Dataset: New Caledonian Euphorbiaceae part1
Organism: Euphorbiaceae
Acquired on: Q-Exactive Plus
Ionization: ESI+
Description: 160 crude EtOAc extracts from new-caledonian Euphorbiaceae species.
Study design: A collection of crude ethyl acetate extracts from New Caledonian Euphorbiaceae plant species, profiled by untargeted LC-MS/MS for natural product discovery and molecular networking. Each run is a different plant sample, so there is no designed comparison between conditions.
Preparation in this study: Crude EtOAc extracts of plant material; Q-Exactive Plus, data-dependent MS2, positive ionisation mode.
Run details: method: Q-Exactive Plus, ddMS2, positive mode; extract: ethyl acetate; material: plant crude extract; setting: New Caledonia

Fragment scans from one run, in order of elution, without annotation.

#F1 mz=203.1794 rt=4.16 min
67.0547 / 39, 69.0705 / 58, 81.0703 / 157, 84.9601 / 38, 91.0544 / 29, 93.0702 / 112, 95.0858 / 500, 105.0701 / 163,
107.0857 / 303, 108.0890 / 21, 109.1013 / 352, 110.1044 / 21, 119.0856 / 138, 121.1012 / 205, 123.1169 / 86, 133.1011 / 186,
135.1163 / 29, 147.1166 / 358, 148.1201 / 26, 161.1322 / 152, 175.1480 / 91, 203.1792 / 999

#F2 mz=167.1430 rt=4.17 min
55.0549 / 370, 57.0340 / 74, 57.0705 / 146, 63.9932 / 135, 67.0547 / 131, 69.0340 / 323, 69.0704 / 691, 71.0497 / 95,
81.0703 / 159, 83.0496 / 207, 83.0859 / 657, 84.9601 / 333, 85.0651 / 58, 93.0702 / 269, 95.0858 / 816, 97.0651 / 197,
97.1015 / 484, 107.0857 / 558, 109.1013 / 748, 111.0806 / 999, 112.0839 / 52, 115.9637 / 91, 117.9596 / 543, 118.9673 / 166,
120.0806 / 63, 121.1012 / 374, 123.1168 / 181, 125.0960 / 135, 125.9641 / 95, 134.9196 / 53, 135.9703 / 90, 143.9666 / 76,
149.0234 / 88, 149.1323 / 558, 157.0108 / 97, 167.1428 / 866

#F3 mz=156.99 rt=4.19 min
74.9380 / 282, 78.9975 / 70, 92.9484 / 107, 97.0079 / 191, 106.9922 / 451, 115.9642 / 999, 125.0025 / 712, 126.9555 / 50,
133.9745 / 237

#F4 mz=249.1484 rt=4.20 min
55.0547 / 62, 83.0496 / 999, 107.0856 / 92, 125.0961 / 158, 161.0958 / 49, 203.1430 / 98, 203.9382 / 77, 207.1382 / 51,
208.9431 / 69, 226.9539 / 107, 231.1390 / 61, 249.1476 / 81

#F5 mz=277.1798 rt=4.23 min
67.0548 / 49, 69.0704 / 41, 81.0703 / 131, 93.0702 / 63, 95.0858 / 55, 107.0857 / 59, 109.0649 / 52, 111.0442 / 110,
121.1013 / 51, 133.1012 / 42, 135.1168 / 46, 137.0596 / 999, 138.0628 / 54, 161.0960 / 48

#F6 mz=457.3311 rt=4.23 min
79.0549 / 82, 81.0703 / 318, 93.0701 / 186, 95.0859 / 640, 105.0700 / 306, 107.0856 / 506, 109.1015 / 424, 119.0855 / 349,
121.0650 / 93, 121.1015 / 398, 123.1170 / 284, 131.0853 / 84, 133.1012 / 340, 135.1167 / 276, 137.0596 / 92, 145.1014 / 185,
147.1168 / 403, 149.1322 / 503, 159.1165 / 175, 161.0957 / 157, 161.1324 / 407, 163.1116 / 199, 163.1478 / 446, 171.1162 / 81,
173.1326 / 299, 175.1481 / 447, 177.1635 / 310, 187.1481 / 378, 189.1269 / 211, 189.1639 / 515, 191.1428 / 80, 199.1480 / 97,
201.1638 / 227, 203.1791 / 999, 204.1827 / 86, 393.3118 / 81

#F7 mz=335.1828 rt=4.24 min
95.0857 / 40, 119.8631 / 32, 133.1012 / 68, 303.1507 / 39, 335.1827 / 999

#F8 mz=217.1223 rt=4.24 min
67.0184 / 207, 67.0548 / 573, 69.0705 / 128, 79.0547 / 177, 81.0704 / 288, 83.0496 / 140, 91.0546 / 350, 93.0703 / 236,
95.0858 / 175, 105.0702 / 962, 107.0857 / 217, 111.0440 / 105, 115.0542 / 274, 117.0699 / 459, 119.0855 / 232, 123.0804 / 999,
129.0700 / 539, 131.0855 / 956, 133.0647 / 772, 143.0855 / 582, 145.1010 / 440, 147.0803 / 118, 151.0752 / 752, 156.0935 / 133,
157.0650 / 198, 157.1012 / 132, 161.0596 / 321, 161.0964 / 110, 161.1326 / 155, 163.0756 / 121, 171.1166 / 786, 173.1326 / 121,
175.0753 / 219, 189.1271 / 212, 199.1115 / 407, 217.1222 / 973

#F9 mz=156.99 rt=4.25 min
72.9377 / 45, 74.9380 / 282, 78.9975 / 62, 92.9484 / 108, 97.0079 / 190, 106.9922 / 410, 115.9642 / 999, 125.0025 / 649,
126.9554 / 53, 133.9746 / 230

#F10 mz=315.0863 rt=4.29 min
300.0626 / 379, 301.0661 / 38, 315.0861 / 999

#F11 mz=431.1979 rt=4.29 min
105.0338 / 100, 195.0915 / 103, 220.0868 / 999, 221.0898 / 86, 237.1133 / 232, 313.1444 / 522, 314.1478 / 83, 431.1976 / 847

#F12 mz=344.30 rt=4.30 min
176.0705 / 52, 183.1743 / 50, 240.2321 / 999, 241.2354 / 337, 326.1749 / 171

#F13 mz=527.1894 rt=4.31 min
51.0767 / 25, 83.0494 / 23, 105.0336 / 103, 135.0432 / 25, 141.9354 / 23, 160.9581 / 24, 295.0212 / 29, 339.7481 / 23,
467.1630 / 37, 527.1896 / 999

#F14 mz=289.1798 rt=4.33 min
55.0549 / 70, 57.0342 / 202, 67.0548 / 60, 79.0547 / 82, 81.0339 / 41, 81.0702 / 60, 83.0859 / 41, 91.0545 / 56,
93.0702 / 45, 95.0859 / 37, 97.1016 / 65, 105.0702 / 50, 107.0494 / 70, 107.0858 / 55, 109.0651 / 38, 109.1014 / 44,
117.0699 / 36, 119.0857 / 111, 121.0648 / 55, 125.0961 / 29, 131.0855 / 46, 133.0651 / 29, 133.1011 / 39, 135.0804 / 111,
145.0645 / 32, 145.1010 / 37, 147.0804 / 80, 159.0804 / 272, 161.0959 / 52, 173.0960 / 42, 177.0910 / 38, 215.1431 / 41,
233.1535 / 95, 243.1742 / 34, 271.1691 / 149, 289.1796 / 999

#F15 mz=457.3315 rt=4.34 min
69.0704 / 95, 73.0652 / 110, 81.0705 / 225, 85.0651 / 82, 93.0704 / 136, 95.0859 / 322, 105.0701 / 235, 107.0859 / 364,
109.1014 / 304, 119.0856 / 370, 121.1013 / 383, 123.1170 / 198, 131.0855 / 201, 133.1013 / 572, 135.1168 / 313, 145.1015 / 269,
147.1167 / 345, 149.1325 / 194, 159.1167 / 309, 161.1324 / 378, 163.1480 / 140, 171.1170 / 94, 173.1324 / 410, 175.1481 / 361,
177.1638 / 430, 187.1481 / 972, 189.1631 / 249, 191.1435 / 121, 201.1637 / 168, 203.1432 / 77, 203.1792 / 104, 205.1586 / 999,
206.1623 / 112, 215.1425 / 100, 215.1798 / 102, 393.3160 / 141

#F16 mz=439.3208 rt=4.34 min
69.0704 / 185, 81.0703 / 513, 83.0862 / 151, 85.0653 / 222, 93.0701 / 287, 95.0859 / 999, 105.0699 / 141, 107.0858 / 494,
109.1014 / 462, 119.0854 / 264, 121.1012 / 596, 123.1169 / 287, 133.1010 / 346, 135.1167 / 656, 137.1324 / 550, 145.1010 / 160,
147.1165 / 365, 149.1323 / 445, 159.1163 / 171, 161.1325 / 333, 163.1480 / 129, 171.1168 / 124, 173.1327 / 126, 175.1478 / 140,
177.1638 / 293, 185.1324 / 202, 187.1485 / 153, 189.1269 / 159, 189.1636 / 180, 199.1482 / 153, 201.1642 / 166, 203.1795 / 322,
215.1425 / 284, 225.1637 / 120, 243.1733 / 129, 378.2542 / 133

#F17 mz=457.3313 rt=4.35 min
69.0705 / 78, 73.0653 / 79, 81.0703 / 169, 93.0701 / 132, 95.0858 / 360, 105.0701 / 266, 107.0858 / 399, 109.1014 / 331,
119.0856 / 357, 121.1014 / 335, 123.1167 / 184, 131.0858 / 199, 133.1011 / 531, 135.1167 / 273, 145.1013 / 264, 147.1168 / 352,
149.1324 / 195, 159.1166 / 326, 161.1324 / 325, 163.1483 / 141, 173.1325 / 390, 175.1481 / 447, 177.1274 / 96, 177.1636 / 469,
178.1674 / 101, 185.1327 / 103, 187.1481 / 899, 188.1517 / 233, 189.1636 / 270, 190.1671 / 81, 191.1428 / 97, 201.1632 / 198,
205.1585 / 999, 206.1620 / 251, 215.1792 / 85, 393.3145 / 119

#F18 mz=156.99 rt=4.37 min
72.9377 / 43, 74.9380 / 303, 78.9975 / 71, 92.9485 / 112, 97.0079 / 194, 106.9922 / 408, 115.9642 / 999, 125.0025 / 647,
126.9554 / 50, 133.9746 / 231

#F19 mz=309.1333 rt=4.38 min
69.0704 / 221, 181.0493 / 112, 207.0649 / 54, 221.0808 / 52, 223.0599 / 999, 224.0634 / 86, 225.0388 / 177, 235.0598 / 226,
249.0759 / 63, 273.1115 / 77

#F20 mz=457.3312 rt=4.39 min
71.0493 / 86, 81.0703 / 378, 85.0653 / 103, 93.0703 / 303, 95.0858 / 522, 99.0806 / 105, 105.0701 / 166, 107.0857 / 574,
109.1012 / 532, 119.0855 / 384, 121.0651 / 82, 121.1011 / 581, 123.1169 / 170, 131.0854 / 128, 133.1012 / 672, 135.0806 / 96,
135.1167 / 305, 137.1321 / 130, 145.1009 / 393, 147.1167 / 330, 149.0956 / 83, 149.1327 / 303, 157.1004 / 87, 159.1167 / 404,
161.1323 / 597, 173.1322 / 336, 175.1478 / 610, 177.1638 / 460, 185.1329 / 139, 187.1479 / 867, 189.1636 / 422, 191.1788 / 102,
201.1640 / 132, 203.1422 / 93, 203.1780 / 89, 205.1582 / 999

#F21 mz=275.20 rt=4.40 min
55.0549 / 137, 57.0706 / 850, 67.0548 / 437, 68.0625 / 280, 69.0704 / 212, 79.0547 / 300, 81.0704 / 458, 91.0547 / 529,
93.0701 / 338, 95.0858 / 381, 97.0652 / 83, 105.0701 / 841, 107.0494 / 82, 107.0857 / 426, 109.1013 / 143, 110.0603 / 81,
117.0697 / 159, 119.0857 / 628, 121.1011 / 270, 131.0858 / 305, 133.1010 / 999, 134.1046 / 83, 145.1010 / 314, 147.1166 / 692,
149.0961 / 147, 152.1070 / 151, 159.1163 / 300, 161.1325 / 186, 166.1230 / 164, 167.1302 / 322, 173.1326 / 181, 175.1481 / 85,
183.1170 / 149, 226.8929 / 88, 257.1903 / 160, 275.2005 / 877

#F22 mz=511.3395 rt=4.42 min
114.0914 / 14, 133.1010 / 12, 169.9509 / 12, 233.2407 / 12, 240.0674 / 11, 268.2160 / 12, 296.6770 / 15, 511.3402 / 999

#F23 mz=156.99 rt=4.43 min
74.9380 / 304, 78.9975 / 78, 92.9484 / 106, 97.0079 / 193, 106.9921 / 427, 115.9641 / 999, 125.0025 / 623, 126.9554 / 44,
133.9745 / 237

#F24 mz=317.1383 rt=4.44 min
189.0549 / 58, 215.0705 / 68, 225.1273 / 174, 229.0858 / 88, 229.1227 / 46, 233.0804 / 330, 243.0656 / 62, 243.1379 / 79,
247.0964 / 74, 253.1214 / 125, 256.1096 / 78, 257.0813 / 68, 257.1156 / 51, 259.0601 / 85, 261.0754 / 421, 271.1324 / 506,
272.1358 / 54, 274.0835 / 79, 274.1197 / 133, 275.0904 / 63, 281.1173 / 54, 284.1039 / 175, 285.1105 / 61, 287.0909 / 626,
288.0943 / 104, 289.1433 / 75, 299.1277 / 192, 302.1145 / 718, 303.1188 / 69, 317.1379 / 999

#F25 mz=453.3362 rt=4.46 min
69.0705 / 235, 81.0703 / 603, 93.0702 / 217, 95.0859 / 999, 105.0338 / 674, 105.0701 / 207, 107.0857 / 668, 109.1013 / 466,
119.0858 / 275, 121.1013 / 725, 123.1170 / 362, 131.0851 / 156, 133.1011 / 390, 135.1169 / 566, 137.1324 / 478, 145.1010 / 272,
147.1166 / 323, 149.1324 / 409, 159.1165 / 213, 161.1324 / 267, 171.1170 / 202, 173.1322 / 179, 175.1480 / 254, 177.1635 / 303,
185.1324 / 175, 187.1481 / 363, 189.1632 / 272, 197.1324 / 153, 199.1475 / 146, 201.1636 / 326, 203.1792 / 320, 211.1479 / 147,
213.1638 / 193, 215.0335 / 129, 215.1790 / 200, 239.1791 / 133

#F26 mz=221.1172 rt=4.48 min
69.0705 / 165, 137.0597 / 275, 165.0546 / 999, 166.0579 / 73

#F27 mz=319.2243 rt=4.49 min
300.2683 / 999, 301.2719 / 352, 319.2246 / 707

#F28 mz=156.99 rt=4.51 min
74.9380 / 290, 78.9975 / 59, 92.9484 / 102, 97.0079 / 175, 106.9922 / 359, 115.9642 / 999, 125.0025 / 558, 133.9745 / 221

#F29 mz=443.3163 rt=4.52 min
57.0705 / 78, 67.0547 / 104, 69.0704 / 130, 81.0704 / 713, 83.0860 / 105, 95.0860 / 999, 97.1014 / 70, 107.0859 / 70,
109.1014 / 383, 119.0856 / 73, 121.1015 / 123, 123.1170 / 413, 133.1019 / 47, 135.1169 / 123, 137.1325 / 955, 145.1013 / 56,
147.1169 / 84, 149.1328 / 88, 159.1167 / 63, 161.1327 / 91, 163.1480 / 83, 171.1170 / 59, 173.1322 / 94, 201.1626 / 67,
217.1222 / 150, 245.1540 / 61, 280.2639 / 56

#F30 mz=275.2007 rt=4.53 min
55.0549 / 243, 57.0341 / 82, 57.0705 / 81, 67.0549 / 302, 69.0703 / 267, 71.0861 / 145, 79.0549 / 171, 81.0703 / 285,
83.0494 / 79, 83.0861 / 225, 91.0545 / 398, 93.0701 / 268, 95.0858 / 346, 105.0702 / 753, 107.0494 / 154, 107.0858 / 323,
109.1014 / 151, 117.0699 / 171, 119.0857 / 739, 121.1012 / 196, 131.0856 / 225, 133.1013 / 999, 145.1011 / 376, 147.1166 / 885,
159.1165 / 390, 161.0957 / 220, 161.1322 / 301, 163.1117 / 68, 173.1321 / 159, 175.1116 / 78, 177.1270 / 135, 183.1171 / 65,
203.1426 / 70, 229.1944 / 70, 257.1895 / 294, 275.2005 / 965
